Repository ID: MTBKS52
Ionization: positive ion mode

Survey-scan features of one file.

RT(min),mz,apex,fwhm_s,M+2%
0.72,452.898,5.1e1,4,-
0.72,105.004,4.3e1,5,-
0.72,499.894,4.2e1,4,-
0.72,132.999,3.9e1,5,-
0.72,754.859,3.7e1,3,-
0.72,116.988,3.2e1,4,-
0.72,115.990,3.0e1,3,-
0.72,514.798,2.2e1,3,-
0.72,942.775,2.2e1,4,-
0.72,110.310,2.1e1,3,-
0.72,685.808,2.0e1,3,-
0.72,600.799,1.9e1,3,-
0.72,476.777,1.7e1,3,-
0.72,1000.778,1.5e1,3,-
0.72,1045.728,1.3e1,2,-
0.72,101.025,1.1e1,4,-
0.73,300.905,6.8e1,3,-
0.73,758.818,3.4e1,3,-
0.73,713.787,2.6e1,4,-
0.73,813.787,2.5e1,4,-
0.73,715.794,2.2e1,3,-
0.79,862.593,6.9e1,4,-
0.79,892.517,6.9e1,4,-
0.79,876.519,5.9e1,4,-
0.79,1089.433,4.6e1,2,-
0.81,1087.429,3.9e1,3,-
0.84,187.029,4.2e1,4,-
0.85,310.821,7.1e1,3,-
0.85,298.991,4.9e1,4,-
0.85,120.067,4.2e1,4,-
0.85,131.055,5.1e1,3,-
0.86,149.065,5.2e1,2,-
0.87,300.062,3.0e1,4,-
0.89,159.052,5.7e1,3,-
0.89,591.036,5.3e1,2,-
0.89,383.072,4.1e1,3,-
0.92,324.060,5.8e1,3,-
0.92,525.662,3.0e1,3,-
0.93,738.145,7.1e1,3,-
0.93,163.059,6.9e1,3,-
